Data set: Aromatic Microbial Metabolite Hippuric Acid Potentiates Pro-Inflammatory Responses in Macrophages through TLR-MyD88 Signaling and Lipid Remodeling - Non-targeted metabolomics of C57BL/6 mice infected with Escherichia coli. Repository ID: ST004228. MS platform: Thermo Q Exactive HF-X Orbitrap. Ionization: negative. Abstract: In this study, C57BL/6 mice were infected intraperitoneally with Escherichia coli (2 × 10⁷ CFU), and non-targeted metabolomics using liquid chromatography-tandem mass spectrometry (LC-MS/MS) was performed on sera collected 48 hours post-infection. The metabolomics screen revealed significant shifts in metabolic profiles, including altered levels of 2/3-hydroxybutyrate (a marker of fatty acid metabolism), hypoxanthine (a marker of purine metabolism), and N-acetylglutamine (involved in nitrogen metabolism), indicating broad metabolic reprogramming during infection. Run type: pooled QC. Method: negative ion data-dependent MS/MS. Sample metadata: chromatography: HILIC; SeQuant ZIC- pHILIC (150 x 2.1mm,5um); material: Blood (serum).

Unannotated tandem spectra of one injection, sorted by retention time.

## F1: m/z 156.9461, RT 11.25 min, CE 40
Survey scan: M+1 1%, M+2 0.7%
#1 78.959;100
#2 156.946;79

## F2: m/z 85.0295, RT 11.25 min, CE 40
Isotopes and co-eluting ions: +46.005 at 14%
#1 56.989;17
#2 74.399;15
#3 79.799;20
#4 82.922;18
#5 85.030;100

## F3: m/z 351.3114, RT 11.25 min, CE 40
#1 78.959;25
#2 156.946;78
#3 174.957;100
#4 342.306;4

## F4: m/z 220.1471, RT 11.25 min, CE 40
#1 55.036;1
#2 99.926;5
#3 103.934;1
#4 115.921;7
#5 148.053;7
#6 156.959;6
#7 163.888;2
#8 205.124;27
#9 220.148;100

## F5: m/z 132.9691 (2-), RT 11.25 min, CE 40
#1 61.677;41
#2 62.577;46
#3 90.933;100
#4 91.922;61
#5 92.929;68
#6 123.481;46
#7 124.540;42
#8 230.848;58

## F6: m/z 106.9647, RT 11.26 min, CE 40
#1 76.980;21
#2 78.959;80
#3 89.926;100
#4 90.923;6

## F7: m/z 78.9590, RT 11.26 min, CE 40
#1 78.959;100

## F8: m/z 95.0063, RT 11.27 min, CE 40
#1 76.970;100
#2 78.959;37

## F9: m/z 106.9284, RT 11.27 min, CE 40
#1 76.980;18
#2 78.959;69
#3 89.926;100
#4 90.924;4
#5 106.928;6

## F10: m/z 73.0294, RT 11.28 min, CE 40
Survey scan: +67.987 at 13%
#1 55.737;3
#2 73.030;100

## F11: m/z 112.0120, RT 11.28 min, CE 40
#1 53.304;50
#2 68.022;80
#3 72.744;55
#4 112.013;100

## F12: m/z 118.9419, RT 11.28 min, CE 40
#1 95.952;32
#2 101.924;18
#3 102.923;28
#4 118.942;100

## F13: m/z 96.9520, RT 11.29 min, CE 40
#1 78.959;11
#2 79.957;100

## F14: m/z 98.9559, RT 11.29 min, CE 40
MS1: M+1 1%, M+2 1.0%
#1 81.953;7
#2 98.956;100

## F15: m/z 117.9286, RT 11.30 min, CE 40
#1 67.314;2
#2 88.139;1
#3 90.749;1
#4 91.482;1
#5 100.926;28
#6 102.196;1
#7 117.929;100

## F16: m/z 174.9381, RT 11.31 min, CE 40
#1 78.959;45
#2 156.946;100

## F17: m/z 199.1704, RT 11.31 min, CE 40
#1 52.027;3
#2 73.016;3
#3 77.966;3
#4 78.959;4
#5 96.960;8
#6 98.956;27
#7 98.963;5
#8 116.929;46
#9 117.929;4
#10 118.926;24
#11 156.946;6
#12 199.171;100

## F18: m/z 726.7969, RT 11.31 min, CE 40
#1 78.959;4
#2 276.890;9
#3 278.867;22
#4 338.861;5
#5 356.856;46
#6 374.866;100
#7 550.835;18

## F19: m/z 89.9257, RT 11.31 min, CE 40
#1 67.859;2
#2 79.265;2
#3 89.926;100

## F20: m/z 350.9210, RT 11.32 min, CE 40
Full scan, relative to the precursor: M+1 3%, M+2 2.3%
#1 78.959;23
#2 156.946;87
#3 174.957;100

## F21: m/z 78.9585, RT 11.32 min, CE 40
#1 78.919;1
#2 78.959;100

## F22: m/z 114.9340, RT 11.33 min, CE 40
#1 67.825;3
#2 97.931;27
#3 114.934;100

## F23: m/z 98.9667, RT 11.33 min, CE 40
#1 79.958;4
#2 81.953;43
#3 98.964;100

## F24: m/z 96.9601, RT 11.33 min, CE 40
#1 78.959;2
#2 79.957;8
#3 96.960;100

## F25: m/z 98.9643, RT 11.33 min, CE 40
#1 79.957;3
#2 81.953;45
#3 81.962;6
#4 98.964;100

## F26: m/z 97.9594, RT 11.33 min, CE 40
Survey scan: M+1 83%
#1 59.957;2
#2 80.957;6
#3 82.989;2
#4 97.959;100

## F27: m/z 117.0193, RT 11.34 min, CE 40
#1 99.926;100

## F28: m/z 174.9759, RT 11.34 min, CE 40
#1 78.959;46
#2 156.946;100

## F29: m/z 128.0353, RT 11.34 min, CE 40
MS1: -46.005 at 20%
#1 54.152;50
#2 58.048;43
#3 67.259;52
#4 69.906;47
#5 113.613;47
#6 128.035;100

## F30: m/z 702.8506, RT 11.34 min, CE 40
#1 86.017;7
#2 156.947;78
#3 174.957;100
#4 239.154;8
#5 278.774;7
#6 304.268;7
#7 350.922;56
#8 528.820;7

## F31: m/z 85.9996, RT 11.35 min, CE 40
#1 60.890;4
#2 86.000;100

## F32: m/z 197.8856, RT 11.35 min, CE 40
#1 78.959;14
#2 116.928;6
#3 117.929;100

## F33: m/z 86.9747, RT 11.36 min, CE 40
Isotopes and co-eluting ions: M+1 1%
#1 78.959;100

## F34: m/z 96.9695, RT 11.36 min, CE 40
#1 78.959;53
#2 79.957;100

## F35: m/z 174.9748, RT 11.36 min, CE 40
#1 78.959;45
#2 156.946;100

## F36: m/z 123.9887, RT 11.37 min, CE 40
#1 58.048;40
#2 66.035;45
#3 78.959;100
#4 104.919;41
#5 111.135;39

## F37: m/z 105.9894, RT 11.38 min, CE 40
#1 59.996;100
#2 78.959;15
#3 89.925;4
#4 105.989;10

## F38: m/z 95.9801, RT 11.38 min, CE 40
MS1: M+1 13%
#1 66.058;4
#2 77.970;100
#3 78.959;9
#4 95.980;33

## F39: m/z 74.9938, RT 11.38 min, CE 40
#1 59.967;52
#2 74.990;25
#3 74.994;100

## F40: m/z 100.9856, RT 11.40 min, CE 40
#1 56.996;56
#2 59.013;88
#3 66.932;48
#4 73.029;100
#5 91.077;42

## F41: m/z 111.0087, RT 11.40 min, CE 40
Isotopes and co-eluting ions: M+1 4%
#1 50.969;12
#2 67.019;86
#3 73.021;13
#4 111.009;100

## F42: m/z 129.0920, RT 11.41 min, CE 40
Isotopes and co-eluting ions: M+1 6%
#1 83.372;26
#2 129.092;100

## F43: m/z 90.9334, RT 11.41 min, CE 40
#1 59.967;7
#2 74.991;100
#3 90.934;27

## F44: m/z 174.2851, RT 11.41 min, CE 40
#1 78.959;45
#2 156.946;100

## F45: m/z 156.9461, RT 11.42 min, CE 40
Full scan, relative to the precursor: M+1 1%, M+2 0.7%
#1 78.959;100
#2 156.946;88

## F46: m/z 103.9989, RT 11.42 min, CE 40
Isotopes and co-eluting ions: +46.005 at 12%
#1 60.009;100
#2 65.398;86
#3 71.185;75

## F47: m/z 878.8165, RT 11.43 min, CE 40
#1 108.120;9
#2 156.946;45
#3 174.957;100
#4 350.922;38

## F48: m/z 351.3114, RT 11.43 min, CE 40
#1 78.959;24
#2 156.946;85
#3 174.957;100

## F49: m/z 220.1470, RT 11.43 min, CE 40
#1 78.959;1
#2 148.053;6
#3 177.129;2
#4 205.124;30
#5 220.147;100

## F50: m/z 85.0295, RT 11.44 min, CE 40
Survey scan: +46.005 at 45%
#1 56.686;30
#2 71.725;28
#3 85.030;100

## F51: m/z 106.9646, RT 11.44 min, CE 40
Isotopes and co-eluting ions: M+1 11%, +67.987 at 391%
#1 76.980;31
#2 78.959;100
#3 89.926;37
#4 91.887;6

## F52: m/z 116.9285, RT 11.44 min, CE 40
#1 51.850;16
#2 55.359;16
#3 58.883;16
#4 63.318;14
#5 67.596;15
#6 101.924;100
#7 102.923;54

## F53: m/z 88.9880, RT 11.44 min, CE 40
#1 54.999;79
#2 60.993;100
#3 65.676;94
#4 71.519;86

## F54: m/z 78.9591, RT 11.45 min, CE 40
#1 78.919;1
#2 78.959;100

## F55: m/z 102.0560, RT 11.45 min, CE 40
#1 52.423;58
#2 61.460;63
#3 70.157;60
#4 71.179;63
#5 102.056;100

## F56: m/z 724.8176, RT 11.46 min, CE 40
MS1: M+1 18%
#1 56.911;7
#2 79.091;6
#3 88.079;6
#4 156.946;45
#5 174.957;69
#6 260.726;7
#7 276.892;10
#8 304.218;9
#9 304.269;13
#10 336.870;30
#11 354.879;24
#12 372.892;100
#13 408.837;6
#14 548.858;9
#15 664.113;6

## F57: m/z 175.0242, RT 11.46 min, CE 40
#1 78.959;52
#2 156.946;100

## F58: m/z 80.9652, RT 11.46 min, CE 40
#1 62.964;4
#2 78.959;58
#3 80.965;100

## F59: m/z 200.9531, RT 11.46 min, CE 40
#1 78.959;17
#2 156.946;100
#3 200.953;90

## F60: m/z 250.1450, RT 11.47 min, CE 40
#1 54.953;3
#2 78.959;32
#3 92.075;3
#4 132.841;3
#5 178.051;9
#6 206.783;3
#7 216.851;29
#8 217.849;4
#9 231.874;42
#10 232.872;8
#11 234.114;6
#12 250.145;100

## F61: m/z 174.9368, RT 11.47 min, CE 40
#1 78.959;45
#2 156.946;100

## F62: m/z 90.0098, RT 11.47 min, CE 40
#1 67.926;3
#2 74.113;2
#3 90.010;100

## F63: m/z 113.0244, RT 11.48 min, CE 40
#1 68.996;100
#2 74.136;23
#3 89.696;24

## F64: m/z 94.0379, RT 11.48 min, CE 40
#1 66.035;5
#2 76.970;18
#3 78.959;4
#4 94.038;100

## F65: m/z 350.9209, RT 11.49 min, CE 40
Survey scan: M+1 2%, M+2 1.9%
#1 78.959;21
#2 156.946;77
#3 174.957;100

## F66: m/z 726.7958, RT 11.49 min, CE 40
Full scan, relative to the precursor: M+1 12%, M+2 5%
#1 78.959;9
#2 156.946;11
#3 276.890;11
#4 278.869;20
#5 338.858;4
#6 356.856;45
#7 374.867;100
#8 550.831;18

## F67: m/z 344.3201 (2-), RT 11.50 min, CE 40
#1 56.069;14
#2 57.644;18
#3 78.959;33
#4 87.314;15
#5 97.382;19
#6 184.112;16
#7 189.362;18
#8 200.035;16
#9 221.729;19
#10 296.861;19
#11 298.840;54
#12 335.314;100
#13 344.317;54
#14 359.393;18

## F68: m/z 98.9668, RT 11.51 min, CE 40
#1 80.964;100

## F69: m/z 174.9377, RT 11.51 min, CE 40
#1 78.959;45
#2 156.946;100

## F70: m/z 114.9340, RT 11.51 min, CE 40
#1 92.062;4
#2 97.931;32
#3 114.934;100

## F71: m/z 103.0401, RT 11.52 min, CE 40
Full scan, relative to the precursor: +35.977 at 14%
#1 65.449;87
#2 77.389;98
#3 79.612;98
#4 99.190;100

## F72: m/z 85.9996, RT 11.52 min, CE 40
#1 59.619;5
#2 68.438;5
#3 77.211;6
#4 86.000;100

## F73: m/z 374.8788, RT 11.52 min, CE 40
#1 78.959;38
#2 156.946;30
#3 246.819;15
#4 260.881;5
#5 276.890;38
#6 278.867;69
#7 338.858;85
#8 356.857;100

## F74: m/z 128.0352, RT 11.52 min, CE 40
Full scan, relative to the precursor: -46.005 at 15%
#1 69.589;43
#2 82.662;44
#3 111.664;44
#4 114.088;39
#5 128.036;100
